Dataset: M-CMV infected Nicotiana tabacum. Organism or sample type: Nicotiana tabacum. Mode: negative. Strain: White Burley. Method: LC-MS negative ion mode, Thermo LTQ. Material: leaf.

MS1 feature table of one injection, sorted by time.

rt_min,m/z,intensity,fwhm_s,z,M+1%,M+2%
5.09,538.9,8.6e2,5,-,-,-
5.09,529.4,7.2e2,4,-,-,-
5.09,713.4,7.0e2,4,-,-,-
5.10,229.0,4.9e3,12,-,-,-
5.10,267.2,3.1e3,2,-,-,-
5.10,433.4,2.0e3,3,1,38,-
5.10,395.6,1.5e3,3,-,-,-
5.11,845.7,4.3e3,9,-,-,-
5.11,335.3,2.7e3,5,-,-,-
5.11,545.3,2.5e3,2,1,38,-
5.11,791.5,2.1e3,3,-,-,-
5.11,160.2,1.9e3,4,-,-,-
5.11,909.4,1.1e3,13,-,-,-
5.11,606.2,7.3e2,7,-,-,-
5.12,645.5,3.5e3,5,-,-,-
5.12,334.7,2.9e3,14,-,-,-
5.12,833.6,2.9e3,3,-,-,-
5.12,501.4,2.3e3,4,1,48,-
5.12,741.5,1.7e3,2,-,-,-
5.12,384.2,1.3e3,8,-,-,-
5.12,428.5,1.2e3,6,-,-,-
5.12,240.2,1.2e3,4,-,-,-
5.12,382.4,1.1e3,2,-,-,-
5.12,586.5,1.0e3,6,-,-,-
5.12,815.9,8.8e2,9,-,-,-
5.12,670.6,8.6e2,5,-,-,-
5.13,364.4,1.7e3,5,-,-,-
5.13,620.9,1.2e3,3,1,58,-
5.13,140.1,9.2e2,36,-,-,-
5.13,286.4,8.7e2,11,-,-,-
5.13,793.6,7.7e2,6,-,-,-
5.13,956.3,7.5e2,3,-,-,-
5.13,932.4,2.0e3,4,-,-,-
5.13,232.1,1.4e3,3,-,-,-
5.13,142.2,1.3e3,4,-,-,-
5.13,792.6,9.3e2,3,-,-,-
5.14,237.2,2.8e3,2,-,-,-
5.14,322.3,2.3e3,3,-,-,-
5.14,178.3,2.1e3,5,-,-,-
5.14,698.6,2.0e3,3,-,-,-
5.14,667.4,1.9e3,9,1,51,-
5.14,314.3,1.2e3,5,-,-,-
5.14,463.3,1.1e3,8,-,-,-
5.14,585.4,1.1e3,10,-,-,-
5.14,275.3,9.9e2,6,-,-,-
5.14,488.4,8.0e2,4,-,-,-
5.14,476.4,6.9e2,7,-,-,-
5.15,206.3,3.4e3,2,-,-,-
5.15,524.8,3.3e3,3,-,-,-
5.15,832.9,1.7e3,3,-,-,-
5.15,328.9,1.7e3,4,-,-,-
5.15,701.4,1.4e3,5,-,-,-
5.15,230.0,1.0e3,32,-,-,-
5.15,320.6,1.0e3,3,-,-,-
5.15,625.4,9.8e2,4,-,-,-
5.15,497.3,9.3e2,4,-,-,-
5.15,707.5,8.8e2,3,-,-,-
5.16,288.2,5.0e3,2,1,25,-
5.16,443.4,2.4e3,3,-,-,-
5.16,905.0,1.4e3,2,-,-,-
5.16,421.3,1.2e3,4,-,-,-
5.16,935.1,9.8e2,2,-,-,-
5.16,691.7,9.4e2,3,-,-,-
5.16,659.3,9.1e2,6,-,-,-
5.16,657.1,8.4e2,6,-,-,-
5.16,418.4,8.3e2,4,-,-,-
5.16,894.7,8.0e2,4,-,-,-
5.16,711.3,8.0e2,5,-,-,-
5.16,450.7,7.9e2,5,-,-,-
5.16,931.1,2.0e3,4,-,-,-
5.16,342.4,1.7e3,3,-,-,-
5.16,951.9,1.2e3,7,-,-,-
5.16,929.2,1.2e3,4,-,-,-
5.16,895.2,8.9e2,7,-,-,-
5.17,249.2,5.1e3,2,-,-,-
5.17,298.4,1.3e3,8,-,-,-
5.17,296.6,1.1e3,6,-,-,-
5.17,406.3,9.9e2,4,-,-,-
5.17,535.3,7.5e2,5,-,-,-
5.17,655.7,6.9e2,3,-,-,-
5.18,618.8,2.0e3,2,-,-,-
5.18,485.4,1.7e3,3,-,-,-
5.18,378.3,1.6e3,4,-,-,-
5.18,761.3,1.2e3,7,1,56,-
5.18,362.4,1.1e3,13,-,-,-
5.18,204.2,9.6e2,36,-,-,-
5.19,613.4,3.6e3,3,-,-,-
5.19,316.5,1.8e3,3,-,-,-
5.19,328.5,1.5e3,14,-,-,-
5.19,931.9,1.4e3,8,-,-,-
5.19,459.2,1.4e3,4,-,-,-
5.19,773.6,1.3e3,2,-,-,-
5.19,498.9,1.2e3,5,-,-,-
5.19,694.6,1.1e3,8,-,-,-
5.19,487.4,1.0e3,9,-,-,-
5.19,904.6,9.3e2,2,-,-,-
5.19,388.8,9.2e2,15,-,-,-
5.19,523.6,7.4e2,3,-,-,-
5.20,612.8,1.1e3,7,-,-,-
5.20,944.8,1.1e3,8,-,-,-
5.20,689.5,9.2e2,5,-,-,-
5.20,666.9,8.5e2,4,-,-,-
5.20,397.1,3.5e3,3,-,-,-
5.20,921.6,2.2e3,3,-,-,-
5.20,96.3,1.9e3,7,-,-,-
5.20,474.6,1.7e3,2,-,-,-
5.20,653.7,1.6e3,2,-,-,-
5.20,324.3,1.3e3,9,-,-,-
5.20,419.4,1.3e3,4,-,-,-
5.20,420.5,8.6e2,3,-,-,-
5.20,110.1,8.3e2,42,-,-,-
5.21,691.4,5.7e3,2,1,33,-
5.21,317.4,4.5e3,3,-,-,-
5.21,579.1,3.7e3,2,1,23,-
5.21,395.4,3.6e3,2,-,-,-
5.21,396.5,2.5e3,4,-,-,-
5.21,290.4,2.3e3,2,-,-,-
5.21,727.6,2.2e3,4,-,-,-
5.21,443.1,1.9e3,7,-,-,-
5.21,444.4,1.7e3,4,-,-,-
5.21,690.7,1.4e3,9,-,-,-
5.21,581.2,1.4e3,3,-,-,-
5.21,490.7,1.1e3,4,-,-,-
5.21,427.3,1.0e3,9,-,-,-
5.22,383.3,4.4e3,3,-,-,-
5.22,451.5,2.2e3,3,-,-,-
5.22,308.3,1.5e3,2,-,-,-
5.22,549.3,1.4e3,3,-,-,-
5.22,306.5,1.3e3,4,-,-,-
5.22,368.8,1.2e3,2,-,-,-
5.22,770.9,9.2e2,3,-,-,-
5.22,528.4,8.6e2,5,-,-,-
5.22,202.1,8.0e2,5,-,-,-
5.23,629.5,2.4e3,2,-,-,-
5.23,460.6,1.9e3,6,-,-,-
5.23,795.5,1.1e3,5,-,-,-
5.23,908.9,1.1e3,5,-,-,-
5.23,402.3,8.9e2,4,-,-,-
5.23,462.6,8.1e2,5,-,-,-
5.24,141.1,1.9e3,24,-,-,-
5.24,398.3,1.6e3,7,-,-,-
5.24,844.6,1.6e3,12,-,-,-
5.24,391.3,1.5e3,6,-,-,-
5.24,909.8,1.4e3,6,-,-,-
5.24,440.8,1.2e3,2,-,-,-
5.24,951.6,1.2e3,3,-,-,-
5.24,694.7,1.1e3,7,-,-,-
5.24,720.7,8.8e2,4,-,-,-
5.24,685.4,8.0e2,2,-,-,-
5.24,928.4,7.3e2,8,-,-,-
5.24,246.2,7.0e2,10,-,-,-
5.25,832.4,2.2e3,4,-,-,-
5.25,369.4,2.1e3,4,-,-,-
5.25,537.4,2.1e3,3,-,-,-
5.25,643.1,1.8e3,3,-,-,-
5.25,830.4,1.4e3,11,-,-,-
5.25,952.3,1.3e3,4,-,-,-
5.25,804.3,1.2e3,8,-,-,-
5.25,390.2,8.8e2,4,-,-,-
5.25,592.3,1.4e3,4,-,-,-
5.25,721.7,1.2e3,5,-,-,-
5.25,935.5,1.1e3,6,-,-,-
5.25,430.2,1.0e3,4,-,-,-
5.25,407.5,9.6e2,6,-,-,-
5.26,869.9,4.7e3,3,-,-,-
5.26,819.6,3.7e3,9,-,-,-
5.26,489.6,2.9e3,2,-,-,-
5.26,529.2,2.4e3,1,-,-,-
5.26,651.3,1.5e3,5,-,-,-
5.26,513.3,1.4e3,7,-,-,-
5.26,652.7,1.1e3,8,-,-,-
5.26,779.5,8.7e2,5,-,-,-
5.26,816.3,8.4e2,6,-,-,-
5.26,557.4,7.6e2,5,-,-,-
5.27,359.4,3.5e3,6,-,-,-
5.27,743.6,3.0e3,5,1,44,-
5.27,324.5,2.3e3,4,-,-,-
5.27,427.4,2.0e3,6,-,-,-
5.27,806.3,1.9e3,6,-,-,-
5.27,428.4,1.0e3,3,-,-,-
5.27,823.3,1.0e3,11,-,-,-
5.27,247.2,7.9e2,7,-,-,-
5.28,930.0,4.5e3,10,1,62,-
5.28,182.2,2.3e3,21,-,-,-
5.28,830.6,2.0e3,1,-,-,-
5.28,504.7,1.7e3,3,-,-,-
5.28,943.9,1.5e3,6,-,-,-
5.28,457.5,1.1e3,5,-,-,-
5.29,883.3,3.2e3,6,-,-,-
5.29,953.6,1.1e3,3,-,-,-
5.29,210.2,1.0e3,17,-,-,-
5.29,340.0,4.9e3,1,-,-,-
5.29,579.1,4.7e3,2,-,-,-
5.29,383.3,3.6e3,6,-,-,-
5.29,384.3,1.9e3,5,-,-,-
5.29,400.4,1.7e3,4,-,-,-
5.29,274.3,1.7e3,2,-,-,-
5.29,595.4,1.6e3,9,-,-,-
5.29,611.5,1.5e3,5,-,-,-
5.29,689.0,9.6e2,4,-,-,-
